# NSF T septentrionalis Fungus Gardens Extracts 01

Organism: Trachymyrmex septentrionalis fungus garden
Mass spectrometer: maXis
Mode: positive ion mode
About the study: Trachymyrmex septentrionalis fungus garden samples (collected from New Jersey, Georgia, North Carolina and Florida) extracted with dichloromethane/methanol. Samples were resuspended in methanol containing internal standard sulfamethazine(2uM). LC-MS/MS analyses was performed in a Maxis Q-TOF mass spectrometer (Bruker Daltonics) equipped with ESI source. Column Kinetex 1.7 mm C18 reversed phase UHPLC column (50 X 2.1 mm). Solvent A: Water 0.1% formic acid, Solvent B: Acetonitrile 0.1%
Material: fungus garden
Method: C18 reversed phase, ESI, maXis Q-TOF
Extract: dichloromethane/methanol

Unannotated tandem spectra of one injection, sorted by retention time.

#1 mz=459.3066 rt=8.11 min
177.103 4
190.101 2
244.216 2
245.159 1
325.207 2
327.201 3
343.216 2
358.735 1
381.149 2
439.124 2
439.310 2
450.368 2
457.358 13
459.309 100

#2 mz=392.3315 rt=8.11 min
174.127 11
193.101 8
211.155 6
213.151 9
223.146 4
233.137 8
238.163 7
249.161 4
257.116 8
294.210 12
309.229 7
312.324 7
322.968 7
337.196 5
364.298 5
377.283 5
389.156 6
392.331 100

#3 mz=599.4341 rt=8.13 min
319.197 43
337.206 100
338.207 12
355.215 13

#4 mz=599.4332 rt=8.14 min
195.118 3
213.111 4
245.153 3
246.072 3
247.138 6
294.132 4
301.143 4
319.198 28
320.194 3
337.203 100
337.392 4
338.208 22
339.234 6
355.218 21
356.221 7
453.235 3
515.067 3
597.307 5

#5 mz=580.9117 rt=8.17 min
230.164 10
233.188 8
271.921 5
309.282 10
331.206 6
336.151 5
366.337 100
367.340 13
389.255 9
390.259 9
447.277 7
448.402 6
483.207 6
485.252 8
537.202 6
546.367 5
564.380 9
565.383 8

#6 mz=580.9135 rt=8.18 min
251.193 25
304.124 30
311.231 23
316.186 22
366.335 100
367.342 30
371.238 33
377.223 26
389.247 51
395.229 34
411.310 23
430.284 22
436.344 23
447.301 64
448.306 33
482.136 23
506.331 27
579.395 23

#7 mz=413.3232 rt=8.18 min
185.081 9
245.187 10
253.155 9
277.925 8
297.266 9
325.757 6
328.863 5
411.201 8
413.325 100

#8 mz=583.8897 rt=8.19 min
178.047 12
236.166 9
238.108 8
250.153 9
325.214 9
366.332 12
367.332 10
367.365 7
368.346 8
424.312 8
429.297 8
503.334 8
505.333 10
580.885 10
581.453 8
582.262 10
582.344 7
583.890 100

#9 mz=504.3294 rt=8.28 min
197.105 13
213.070 14
231.085 15
236.122 47
276.118 18
331.180 16
331.206 13
335.148 15
383.264 17
387.834 10
390.190 15
392.203 38
446.244 10
448.260 13
480.214 12
501.340 10
501.402 11
504.324 100

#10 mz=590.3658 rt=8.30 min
195.075 13
233.158 16
262.142 18
266.206 12
280.152 40
284.932 18
304.156 18
343.149 14
397.325 13
418.228 13
419.321 15
470.333 16
478.238 35
512.365 13
530.349 51
531.344 23
548.307 14
590.366 100

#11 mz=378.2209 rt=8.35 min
178.077 1
181.090 1
182.096 10
183.098 1
196.110 1
202.107 1
225.096 1
234.150 1
239.159 1
248.124 2
258.124 1
274.167 1
286.165 1
362.194 2
363.190 1
363.304 1
376.274 1
378.221 100

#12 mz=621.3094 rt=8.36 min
185.090 3
241.115 2
251.109 2
251.132 2
293.210 2
330.724 2
433.158 11
434.161 4
481.213 2
504.323 2
505.346 2
510.184 2
514.096 2
547.225 2
565.253 11
566.255 4
567.248 2
621.307 100

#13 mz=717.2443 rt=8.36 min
180.170 11
204.086 12
258.140 17
283.014 13
319.078 12
380.293 11
391.163 11
394.307 11
573.494 13
575.498 13
589.464 11
637.290 12
653.399 11
659.298 100
660.285 51
660.401 15
693.436 18
717.249 20

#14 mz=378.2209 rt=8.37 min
182.094 2
196.118 9
197.119 18
215.942 13
270.132 5
274.155 6
283.176 8
346.180 5
353.207 8
378.221 100

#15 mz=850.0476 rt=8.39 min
335.217 4
377.154 4
463.266 6
519.299 4
574.507 4
575.490 4
587.307 4
613.797 4
666.644 3
788.794 3
792.989 3
807.521 4
808.005 100
808.146 3
809.003 28
810.003 6
848.481 12

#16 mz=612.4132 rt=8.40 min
198.874 11
203.048 9
229.100 7
257.136 8
284.262 9
307.202 17
313.204 10
375.151 7
387.239 9
389.250 24
400.716 9
442.288 20
447.307 13
540.491 8
563.382 13
609.902 10
610.348 9
612.409 100

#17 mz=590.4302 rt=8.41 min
242.151 52
262.140 47
280.154 77
310.231 95
330.948 53
340.147 52
353.175 56
358.190 56
416.201 51
417.229 54
478.218 52
478.243 77
479.236 48
500.099 61
530.346 100
532.338 65
587.415 85
588.344 68

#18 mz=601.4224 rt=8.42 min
221.075 35
313.195 48
331.210 37
335.251 36
389.248 61
409.272 76
414.971 40
418.303 62
429.175 34
429.285 34
447.292 100
452.187 38
461.164 33
489.338 33
505.327 59
505.363 34
563.375 67
599.123 37

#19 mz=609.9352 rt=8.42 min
204.060 47
268.095 39
295.115 53
313.194 40
317.233 57
331.207 40
333.285 44
336.213 40
371.229 37
389.248 91
429.276 58
445.277 40
447.291 100
487.333 64
563.376 48
564.424 43
595.832 39
607.361 90

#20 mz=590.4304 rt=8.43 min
203.076 29
214.078 37
233.173 34
234.152 34
242.110 26
262.143 31
277.223 27
296.226 26
311.168 30
351.339 29
379.237 26
418.215 36
505.333 26
530.349 100
531.348 47
569.535 34
570.527 68
588.416 33

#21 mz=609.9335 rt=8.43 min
233.177 48
277.144 49
285.115 31
306.921 41
313.207 32
319.110 33
331.211 74
333.275 39
352.221 31
367.192 32
389.253 56
443.380 37
447.302 70
448.306 40
505.335 100
506.342 32
608.275 49
608.375 31

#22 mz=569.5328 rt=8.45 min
235.129 9
271.245 6
278.135 7
281.136 11
313.243 6
318.264 5
331.216 31
332.216 11
333.256 7
341.171 6
349.229 7
377.044 12
391.195 6
494.449 6
551.523 8
552.924 6
553.161 6
569.531 100

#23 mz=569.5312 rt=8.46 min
235.127 8
244.004 10
262.133 8
281.134 10
290.148 8
299.247 11
311.117 7
313.207 21
317.253 19
331.215 51
333.267 9
349.231 14
381.284 9
404.179 8
467.192 8
483.360 8
523.248 9
569.532 100

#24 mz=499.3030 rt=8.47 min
208.145 1
215.128 2
215.185 1
219.108 1
223.099 1
234.111 1
265.160 1
285.104 1
302.213 1
330.161 1
335.219 10
336.216 2
344.206 1
387.224 1
390.184 1
431.736 1
442.293 1
499.302 100

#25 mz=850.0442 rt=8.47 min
289.000 5
318.277 4
421.247 11
427.275 4
465.301 4
481.318 9
529.315 5
568.377 4
664.587 4
675.560 5
675.981 5
807.996 100
809.003 16
810.004 6
812.569 5
819.474 5
847.502 5
848.469 14

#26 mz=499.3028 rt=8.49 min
209.120 3
209.154 3
247.241 3
254.151 4
294.079 3
300.194 2
309.203 4
335.224 11
336.223 4
343.215 3
360.229 3
394.076 3
400.281 3
478.233 2
479.499 2
496.303 2
497.383 2
499.303 100

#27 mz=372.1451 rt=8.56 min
166.992 7
207.173 3
223.165 4
243.088 3
260.020 44
261.029 9
316.082 100
317.085 24
318.082 10
372.146 37

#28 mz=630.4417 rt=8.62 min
217.194 20
255.153 31
318.136 18
332.037 19
332.216 26
371.253 19
373.236 19
389.249 54
447.293 45
456.349 15
505.334 100
511.339 22
563.377 36
564.033 21
564.404 15
570.451 22
621.416 34
630.433 22

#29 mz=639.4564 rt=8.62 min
186.122 60
233.173 57
239.036 22
239.082 26
243.093 22
260.170 33
309.239 29
331.203 31
351.360 25
389.251 35
392.115 22
412.335 24
487.409 22
491.325 22
504.334 22
505.331 100
595.360 26
596.475 22

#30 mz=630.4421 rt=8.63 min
194.131 37
229.092 34
235.135 45
263.141 50
308.147 50
331.208 59
362.215 34
369.188 43
389.254 100
422.259 62
445.296 33
447.289 85
503.317 42
505.344 65
506.331 39
518.271 34
563.380 50
564.377 39

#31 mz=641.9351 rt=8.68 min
206.119 5
261.116 5
273.170 5
291.237 7
313.212 6
321.198 5
331.209 14
389.247 7
390.256 7
391.319 6
399.258 5
447.308 6
580.289 6
582.234 8
588.326 5
635.012 6
639.282 7
641.932 100

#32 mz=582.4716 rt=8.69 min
205.082 7
216.104 7
232.084 9
250.145 7
255.154 16
291.149 8
311.301 13
312.305 8
325.211 13
328.342 8
343.146 8
368.352 100
369.358 34
409.270 16
431.252 7
438.342 9
503.158 9
582.467 7

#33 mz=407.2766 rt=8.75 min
181.081 13
229.162 10
255.219 11
256.070 23
266.161 13
266.197 23
295.153 100
296.066 15
297.154 12
331.224 11
347.175 13
351.223 16
366.287 13
388.334 16
407.281 39

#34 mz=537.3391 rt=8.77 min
208.132 14
213.073 16
236.128 24
237.116 19
238.128 15
246.136 13
254.142 36
278.144 27
293.166 14
296.142 14
316.162 17
319.211 14
367.268 15
402.286 20
425.213 16
434.958 14
516.995 17
537.343 100

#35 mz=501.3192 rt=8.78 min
178.083 3
184.886 3
196.863 5
250.865 4
253.073 2
352.161 2
406.974 3
499.363 5
499.489 4
501.316 100

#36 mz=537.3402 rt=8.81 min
195.064 31
213.074 25
249.110 28
256.118 27
279.135 30
294.177 22
305.167 24
311.296 35
327.025 25
365.170 26
365.196 40
421.243 27
425.219 23
433.949 24
475.298 54
477.314 100
499.459 31
535.313 46

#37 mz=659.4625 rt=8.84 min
184.068 29
223.145 32
235.135 30
239.136 81
255.137 31
331.215 35
372.243 30
389.248 100
390.257 75
447.292 51
505.330 83
506.353 40
561.359 56
563.373 83
564.383 35
608.022 34
639.309 30
657.496 30

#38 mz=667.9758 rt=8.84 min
205.016 31
233.171 100
253.136 32
273.174 48
371.250 35
389.258 94
407.303 42
447.295 58
453.287 36
505.334 56
562.376 43
563.386 83
610.383 30
622.429 42
649.613 30
657.492 36
666.305 33
666.429 38

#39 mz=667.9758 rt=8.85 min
233.173 44
266.840 43
318.945 38
359.219 39
371.259 59
389.242 45
390.255 45
391.276 41
408.312 43
445.275 59
447.289 38
447.355 45
505.328 48
563.373 58
564.406 44
621.416 100
665.436 72
666.422 37

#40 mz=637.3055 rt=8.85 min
203.138 47
225.096 55
227.144 39
256.135 38
292.946 46
296.107 39
307.161 40
310.135 46
333.165 47
333.217 50
337.030 72
363.161 41
393.087 100
394.107 43
418.243 64
553.268 47
617.291 45
635.371 59

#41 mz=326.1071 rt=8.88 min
166.984 13
167.986 12
199.966 100
200.967 23
201.966 21
204.197 6
215.891 14
223.150 8
235.241 9
242.243 22
255.173 9

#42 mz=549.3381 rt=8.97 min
183.063 66
185.079 27
191.145 12
225.112 14
325.093 20
357.184 12
377.194 22
379.209 31
431.307 12
432.043 15
437.219 70
438.227 32
489.316 29
490.317 12
491.335 31
491.477 13
492.332 30
549.343 100

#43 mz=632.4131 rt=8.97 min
172.122 13
184.103 13
193.060 16
210.083 11
211.056 11
251.102 11
262.139 17
290.137 10
308.151 14
335.214 22
377.181 11
389.822 10
460.267 11
477.341 12
516.315 12
518.289 17
572.394 69
632.410 100

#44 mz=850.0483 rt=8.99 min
467.172 4
551.362 12
559.353 4
563.981 4
565.323 4
578.250 5
655.980 4
665.481 5
675.997 5
689.772 4
691.366 4
706.816 5
789.500 5
790.511 4
807.997 100
809.007 29
810.003 6
817.511 4

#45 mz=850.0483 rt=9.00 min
187.110 5
201.175 7
267.095 6
270.274 7
272.036 7
273.918 7
281.239 7
283.295 6
299.251 5
426.377 5
516.338 7
675.976 6
683.471 6
789.490 7
807.997 100
808.995 17
847.455 6
848.275 5

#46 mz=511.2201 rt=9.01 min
206.944 2
207.104 3
245.142 3
246.109 2
303.724 2
349.169 3
382.124 3
391.120 3
405.140 3
407.159 13
408.160 7
409.154 3
410.158 2
428.393 2
451.002 2
495.473 2
496.194 2
511.221 100

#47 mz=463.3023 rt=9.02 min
181.954 14
189.131 11
191.108 8
208.023 11
228.997 6
232.172 10
237.126 16
257.188 8
297.340 10
299.084 8
345.063 6
351.185 22
385.263 8
389.180 12
405.867 4
407.234 10
463.301 100

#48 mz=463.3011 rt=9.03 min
167.998 19
207.984 10
222.098 11
239.047 8
279.235 8
286.818 19
317.127 12
322.975 9
351.182 30
353.188 13
375.042 9
384.756 4
389.214 8
405.426 6
407.235 9
445.227 6
463.302 100

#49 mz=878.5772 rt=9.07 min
219.173 10
415.175 100
416.182 16
471.239 75
472.240 36
527.298 98
528.302 29
563.230 41
581.239 44
582.247 15
583.359 30
619.292 28
620.289 14
637.298 11
675.352 31
676.350 13
731.418 24
732.412 12

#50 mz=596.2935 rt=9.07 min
187.136 2
247.205 3
253.192 3
285.179 2
320.115 2
328.957 3
332.310 3
345.275 6
427.129 2
429.178 3
497.282 10
498.290 4
519.339 3
531.441 3
535.401 2
579.566 2
593.403 3
596.294 100

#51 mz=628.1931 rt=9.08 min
223.063 47
225.046 28
266.140 42
266.999 20
281.050 18
285.010 49
286.004 11
287.009 13
299.060 63
300.060 22
301.059 17
341.012 16
355.068 100
356.073 35
357.068 25
359.027 43
360.025 10
373.080 14

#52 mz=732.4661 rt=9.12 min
185.069 3
190.084 3
205.124 5
214.153 3
288.159 8
306.168 12
311.125 3
378.149 3
469.148 3
493.130 3
592.536 3
595.351 3
620.339 7
672.442 21
673.442 7
674.459 4
699.472 3
732.465 100

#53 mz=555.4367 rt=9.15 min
164.150 5
181.119 17
182.135 5
206.119 4
208.133 18
209.113 6
215.099 4
221.083 5
223.127 4
236.129 100
252.119 6
268.184 5
291.166 4
299.261 5
299.354 6
341.204 5
355.079 6
446.252 15

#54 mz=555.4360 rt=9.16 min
179.109 11
181.121 17
182.131 6
192.137 7
193.085 7
208.133 22
209.133 13
226.147 6
234.114 9
236.128 100
237.136 18
254.136 9
293.056 7
331.233 6
386.229 7
446.249 23
553.351 8
555.431 6

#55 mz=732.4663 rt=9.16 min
182.053 6
183.060 6
184.079 7
187.134 6
259.123 6
270.179 6
306.170 18
311.149 6
322.215 5
324.178 6
348.265 6
615.388 6
672.447 20
673.433 8
729.493 9
730.446 15
730.508 5
732.464 100

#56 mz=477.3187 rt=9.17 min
184.887 9
189.047 8
202.129 11
206.125 11
247.208 12
253.072 9
260.048 9
262.185 9
288.200 10
303.195 14
309.164 9
365.196 44
366.206 9
367.150 8
396.418 7
417.293 14
417.383 8
477.318 100

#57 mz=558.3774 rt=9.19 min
175.075 7
193.043 6
207.101 6
234.110 15
236.126 23
239.093 7
241.106 6
250.074 6
272.126 10
273.126 9
334.129 61
386.228 14
446.250 93
447.253 18
448.264 17
498.359 24
500.368 11
558.377 100

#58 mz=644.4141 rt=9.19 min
235.133 24
257.100 13
262.143 23
278.149 14
280.151 81
281.142 67
298.164 18
472.262 23
474.287 38
475.283 14
477.320 93
478.321 64
526.385 17
532.293 22
534.302 33
586.408 100
587.413 36
644.410 62

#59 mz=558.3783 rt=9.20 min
191.125 25
197.082 49
206.117 15
208.129 12
234.117 16
236.130 42
254.141 100
255.142 13
305.166 23
334.125 13
388.246 54
389.251 11
446.253 72
447.248 17
448.268 50
500.372 94
501.376 31
558.375 82

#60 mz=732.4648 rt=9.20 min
242.154 4
260.161 7
288.157 6
305.185 4
306.167 5
324.175 4
366.188 7
379.215 4
560.400 7
577.523 4
612.421 4
672.446 19
673.455 5
674.445 4
728.487 7
729.001 14
730.440 8
732.464 100
